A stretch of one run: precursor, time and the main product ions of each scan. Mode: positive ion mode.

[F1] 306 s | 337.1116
84.961 88
174.034 97
222.951 85
238.952 97
242.944 82
257.860 100
257.911 85
264.948 91
269.085 82
321.206 85

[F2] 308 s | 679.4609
130.962 2
159.005 2
268.898 2
401.020 2
509.276 3
598.887 2
629.957 2
634.906 2
676.505 2
679.460 100

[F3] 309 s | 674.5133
103.073 87
158.119 72
221.924 100
250.017 82
314.853 92
326.955 72
466.453 87
590.519 90
631.941 79
657.485 77

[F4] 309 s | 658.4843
117.091 100
118.093 14
175.134 58
231.166 9
233.175 15
234.181 15
291.196 14
349.262 12
474.529 9
658.489 13

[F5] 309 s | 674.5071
142.006 79
146.011 69
204.900 69
249.907 69
291.218 74
350.273 74
411.153 81
536.553 83
655.476 81
674.512 100

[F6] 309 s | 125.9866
84.959 100
108.041 6
109.077 7
120.980 13

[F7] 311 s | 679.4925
184.083 94
200.949 69
233.180 100
251.921 92
302.832 78
359.247 94
388.921 72
536.532 75
625.724 86
644.681 75

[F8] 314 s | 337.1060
117.997 1
123.115 1
150.019 1
175.030 1
189.005 1
261.905 1
285.039 1
317.044 1
335.178 1
337.106 100

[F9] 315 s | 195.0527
76.970 63
80.948 100
131.932 100
142.963 77
153.115 74
165.972 77
179.002 54
185.089 66
190.962 66
190.987 49

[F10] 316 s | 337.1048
154.935 2
187.044 2
231.165 3
292.147 2
296.954 2
308.921 2
319.198 2
327.098 3
333.872 2
337.106 100

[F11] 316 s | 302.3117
97.027 53
111.114 36
143.002 58
192.087 38
212.917 47
256.124 38
265.950 50
274.071 100
285.291 38
298.820 47

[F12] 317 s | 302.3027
98.978 11
177.069 14
192.893 9
233.072 8
251.935 8
253.947 8
282.922 11
284.291 7
285.084 8
302.305 100

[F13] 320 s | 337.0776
187.963 94
195.014 97
235.161 88
262.901 88
270.141 100
281.889 88
285.921 97
311.112 94
314.945 84
320.954 91

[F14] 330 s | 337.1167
136.961 80
177.115 80
263.187 80
271.115 93
277.225 77
299.918 97
300.343 83
312.007 100
331.218 80
335.260 73

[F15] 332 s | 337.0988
113.002 83
114.921 67
164.873 67
168.863 53
227.015 70
259.944 63
309.099 57
326.685 90
331.224 73
335.234 100

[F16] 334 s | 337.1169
135.005 55
139.075 53
150.066 53
151.102 57
269.105 100
271.062 62
280.867 55
308.097 49
330.189 72
331.209 57

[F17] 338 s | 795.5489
241.014 10
320.026 6
451.703 7
492.019 6
579.959 7
681.174 8
717.882 11
777.015 12
789.210 9
795.544 100

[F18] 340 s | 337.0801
121.107 95
152.100 88
251.983 59
252.931 66
255.084 68
287.036 63
292.002 56
313.957 100
319.897 66
322.120 71

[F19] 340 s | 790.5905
183.920 43
184.075 100
206.937 39
289.138 37
474.447 41
590.987 35
600.995 36
658.953 39
749.071 46
790.602 42

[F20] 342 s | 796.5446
374.782 9
384.032 10
503.730 10
538.525 9
739.651 10
741.899 10
752.046 9
776.019 11
794.055 11
796.550 100

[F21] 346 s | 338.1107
83.021 23
101.981 18
118.967 28
235.876 19
244.942 18
272.173 30
278.189 18
336.082 24
336.108 25
338.109 100

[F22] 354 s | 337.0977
83.073 100
172.964 82
196.943 54
250.085 51
252.901 54
254.888 77
258.097 92
268.885 85
290.904 79
318.162 59

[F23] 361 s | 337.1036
164.995 67
210.995 82
213.046 76
214.929 100
258.986 97
279.235 73
288.918 97
321.029 97
331.007 73
335.244 70

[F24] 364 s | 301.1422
133.103 7
154.944 5
172.954 4
191.025 4
198.900 6
239.041 6
277.705 9
298.069 9
301.144 100

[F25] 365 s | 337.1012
88.037 42
154.936 50
181.931 58
212.030 100
276.082 42
277.736 88
278.897 42
291.031 60
292.962 46
319.209 42

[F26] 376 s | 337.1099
99.107 5
119.073 4
163.001 4
212.091 5
246.109 6
253.117 3
256.161 8
295.198 8
303.231 4
337.106 100

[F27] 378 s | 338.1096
179.068 25
207.059 22
228.992 21
231.053 26
239.049 19
286.047 22
323.133 18
332.993 18
336.124 100
338.107 74

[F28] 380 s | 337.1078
116.919 5
225.060 7
292.943 6
303.154 5
304.907 9
305.099 7
337.107 100

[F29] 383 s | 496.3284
95.925 10
97.106 11
313.273 22
372.408 10
412.319 13
422.001 13
433.363 12
464.086 12
481.066 12
496.330 100

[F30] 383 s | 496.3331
233.176 8
311.243 8
313.360 8
359.022 8
359.994 8
389.266 7
403.284 10
412.034 10
493.333 12
496.333 100

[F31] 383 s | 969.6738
149.139 9
177.142 7
187.100 7
243.155 7
351.137 9
370.039 9
599.599 8
622.312 7
641.448 9
969.680 100

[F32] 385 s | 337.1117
132.980 7
182.099 7
197.985 7
198.001 6
250.914 8
265.935 9
319.732 8
335.191 6
335.223 6
337.109 100

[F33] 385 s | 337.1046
206.861 6
210.955 6
231.085 6
279.090 6
293.002 5
296.706 8
307.188 5
312.917 7
335.150 6
337.108 100

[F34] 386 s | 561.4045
136.007 8
170.971 9
215.020 10
252.012 10
292.100 10
333.006 10
457.978 10
464.101 8
554.416 9
561.400 100

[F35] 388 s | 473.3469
100.995 8
108.085 9
115.966 7
136.922 7
143.117 9
289.208 8
368.742 7
454.752 8
461.340 8
473.346 100

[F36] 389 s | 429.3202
154.941 4
178.903 4
191.013 4
205.994 4
353.940 4
357.172 4
385.244 4
405.166 4
419.201 5
429.321 100

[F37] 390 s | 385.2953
169.022 6
200.226 6
219.186 8
307.378 9
318.025 8
318.930 8
348.940 9
383.260 8
383.319 6
385.293 100

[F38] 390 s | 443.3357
215.195 8
246.918 8
339.199 8
379.094 10
400.000 7
408.806 8
430.308 7
438.913 9
441.333 13
443.339 100

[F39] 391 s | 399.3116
95.083 10
170.982 8
248.027 7
285.956 7
329.175 14
339.228 11
366.998 9
377.093 7
389.224 11
399.310 100

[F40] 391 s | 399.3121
131.089 6
133.020 8
222.954 6
236.117 12
264.265 10
357.231 8
374.990 6
376.995 8
388.245 6
399.310 100

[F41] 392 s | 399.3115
173.072 8
240.910 9
297.198 8
337.208 17
355.228 8
365.333 10
366.994 8
368.772 8
397.236 8
399.309 100

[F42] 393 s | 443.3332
126.100 7
128.955 7
135.008 6
140.067 6
170.084 8
209.090 7
312.345 9
334.905 7
414.256 6
443.335 100

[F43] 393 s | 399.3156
124.021 6
131.977 7
195.124 6
199.076 7
233.000 9
311.090 7
317.207 7
338.115 7
392.318 9
399.313 100

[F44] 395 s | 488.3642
117.998 13
136.057 13
213.159 20
217.967 13
241.041 23
261.155 15
262.293 15
326.952 22
407.667 16
488.365 100

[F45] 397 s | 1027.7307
153.185 7
276.035 14
298.897 8
336.865 9
653.041 11
690.789 9
753.047 10
949.517 7
1025.985 8
1027.717 100

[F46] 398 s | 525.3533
106.049 16
260.052 8
339.296 12
341.307 65
342.313 19
354.309 9
421.274 22
508.323 12
509.426 10
525.354 100

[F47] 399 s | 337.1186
116.995 74
140.122 100
213.968 42
247.143 49
267.012 56
285.142 49
312.003 56
331.221 44

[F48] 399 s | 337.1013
84.079 67
203.179 97
262.889 94
264.887 55
277.215 76
303.095 73
315.890 70
319.217 55
326.109 100
335.153 70

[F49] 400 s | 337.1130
83.020 5
159.075 6
161.019 7
204.013 7
240.239 6
253.110 7
335.217 5
335.306 5
337.109 100

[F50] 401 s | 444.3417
84.955 86
196.995 86
198.966 76
207.008 79
264.248 79
277.053 76
287.099 79
294.811 79
383.157 76
424.747 100

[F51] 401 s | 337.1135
123.125 100
163.112 45
182.077 47
193.121 47
250.252 41
263.113 69
304.708 61
307.082 61
308.905 41
335.152 65

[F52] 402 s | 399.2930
195.094 44
256.009 31
260.725 39
309.748 36
338.105 40
339.229 100
357.016 39
358.921 51
374.979 35
397.117 34

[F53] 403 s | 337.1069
133.052 9
135.082 7
179.184 7
198.973 7
250.947 6
294.250 10
320.124 7
330.232 8
335.175 7
337.104 100

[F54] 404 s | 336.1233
201.005 58
217.197 55
227.938 83
244.194 60
261.080 77
275.008 83
293.223 65
313.192 55
319.160 55
336.126 100

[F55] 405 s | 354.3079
90.975 82
125.000 60
148.089 60
184.073 80
226.195 78
294.943 75
295.302 80
313.291 95
329.086 100
349.303 95

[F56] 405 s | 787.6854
104.105 9
156.987 10
184.075 100
235.051 10
351.971 10
389.369 12
784.039 8
784.594 19
785.584 20
787.676 15

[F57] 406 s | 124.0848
77.029 4
113.968 3
124.087 100

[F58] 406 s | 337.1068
132.989 7
154.122 4
185.127 7
271.957 8
295.226 5
296.951 5
300.004 5
308.992 7
322.274 4
337.108 100

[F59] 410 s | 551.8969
118.093 84
201.954 59
226.871 65
233.031 59
233.177 95
272.979 68
317.779 59
372.833 65
492.541 70
497.261 100

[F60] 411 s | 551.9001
117.092 100
128.955 40
215.142 63
271.154 52
284.893 46
310.197 57
444.221 44
482.875 46
510.005 54
549.306 59

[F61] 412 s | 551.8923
76.074 65
81.070 75
100.078 85
287.005 60
387.845 85
427.271 100
445.104 60
487.990 80
526.362 62
543.377 62

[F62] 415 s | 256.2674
211.140 6
213.042 5
251.931 4
256.264 100

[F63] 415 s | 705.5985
184.074 100
185.081 9
282.048 4
403.139 4
562.532 4
563.514 5
566.557 9
703.215 5
703.576 15
705.597 15

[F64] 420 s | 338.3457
83.088 16
100.076 17
139.107 14
214.001 14
222.230 19
268.269 14
303.314 14
314.802 17
321.303 18
338.346 100

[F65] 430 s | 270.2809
82.944 60
211.202 47
229.216 52
230.143 72
231.141 60
233.074 70
241.732 100

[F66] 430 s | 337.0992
80.947 51
109.104 73
155.015 68
174.064 62
197.122 46
238.991 65
270.985 57
272.866 54
295.814 100
309.083 46

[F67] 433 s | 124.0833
79.060 100

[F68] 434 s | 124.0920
96.079 4
115.968 3
116.973 3
118.039 5
124.088 100

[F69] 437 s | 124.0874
123.072 5
123.090 16
124.064 7
124.088 100

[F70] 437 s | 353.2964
77.010 14
95.015 18
115.056 11
298.023 9
306.290 10
313.091 13
313.301 20
314.254 10
331.305 100
332.305 18

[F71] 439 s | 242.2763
158.997 100
226.092 96
230.850 96

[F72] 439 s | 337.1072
80.949 21
108.026 7
204.048 7
221.934 6
230.890 8
246.223 5
277.134 7
337.108 100

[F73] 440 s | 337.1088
80.950 6
82.945 12
195.021 7
276.108 5
298.981 5
335.296 6
337.109 100

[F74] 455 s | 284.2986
82.945 12
85.103 9
101.058 8
109.102 8
115.967 9
152.141 8
167.139 8
195.944 10
218.872 8
284.296 100

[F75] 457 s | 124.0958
83.059 80
115.973 100
116.949 87

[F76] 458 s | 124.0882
83.061 6
97.062 8
99.949 3
107.061 3
116.976 6
117.957 4
124.087 100

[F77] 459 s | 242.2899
113.129 100
148.086 60
184.890 83
197.162 60
208.887 53
237.933 67

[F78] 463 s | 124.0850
83.057 11
101.946 7
124.089 100

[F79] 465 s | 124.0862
116.973 3
124.088 100

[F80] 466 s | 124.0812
83.059 50
107.077 100
116.971 89

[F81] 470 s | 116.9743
76.914 37
116.970 100

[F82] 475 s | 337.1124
112.082 43
123.117 100
132.988 70
149.007 54
162.907 43
202.900 59
242.846 46
251.924 49
278.825 46

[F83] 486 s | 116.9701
74.922 29
74.937 40
92.946 77
110.959 35
116.973 100

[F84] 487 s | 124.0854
81.070 2
83.056 4
115.960 2
124.087 100

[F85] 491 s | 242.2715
85.101 67
184.885 100
238.879 35

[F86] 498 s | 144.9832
120.963 7
121.965 100
127.036 8
130.964 5
131.959 12
132.962 5
144.981 31

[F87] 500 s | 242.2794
115.964 50
165.172 80
184.890 100
192.880 75
212.092 75
228.885 36

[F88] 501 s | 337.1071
132.967 6
139.111 7
185.876 7
218.896 6
222.028 8
254.278 7
280.978 6
291.888 6
321.316 23
337.105 100

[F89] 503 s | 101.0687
100.058 13
100.946 5
101.071 100

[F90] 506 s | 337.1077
80.946 6
121.100 7
125.135 7
138.103 9
251.197 7
278.138 9
290.894 10
335.144 7
335.309 14
337.104 100

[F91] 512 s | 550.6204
140.064 22
190.905 42
216.924 34
244.839 27
298.350 100
347.814 20
352.892 24
369.791 25
402.751 50
548.491 47

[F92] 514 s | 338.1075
80.947 14
109.102 21
121.096 17
219.254 15
244.115 14
321.325 14
336.034 13
336.125 37
336.214 19
338.111 100

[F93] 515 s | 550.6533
137.130 68
158.160 100
185.892 68
207.990 71
298.360 79
299.359 65
322.295 71
369.955 91
382.741 82
426.280 68

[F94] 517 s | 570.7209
175.144 17
200.956 12
346.787 12
352.813 13
400.731 13
402.758 12
438.736 12
494.458 12
568.571 19
570.715 100

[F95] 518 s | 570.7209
184.891 7
213.118 8
284.808 7
300.290 7
302.824 7
303.788 5
312.321 7
433.737 7
568.561 15
570.717 100

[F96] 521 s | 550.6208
80.946 83
190.899 67
216.924 93
296.257 74
298.345 74
299.356 100
326.341 70
402.756 74
445.726 61
547.507 67

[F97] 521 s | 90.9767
88.004 100
89.004 23

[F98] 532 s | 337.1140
107.967 57
108.077 71
110.100 43
142.122 100
217.198 38
261.114 67
267.217 64
279.263 67
300.809 48
321.322 55

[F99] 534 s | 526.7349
158.964 10
184.892 14
190.903 100
208.912 10
226.950 20
320.875 6
342.771 12
352.797 5
388.849 6
523.599 8

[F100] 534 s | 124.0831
83.059 1
108.921 1
116.977 1
124.087 100

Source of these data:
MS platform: impact
Study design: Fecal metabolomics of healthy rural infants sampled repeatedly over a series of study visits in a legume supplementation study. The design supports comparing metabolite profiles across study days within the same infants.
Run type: standard
Method: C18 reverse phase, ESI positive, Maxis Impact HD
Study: Malawi Legume Study
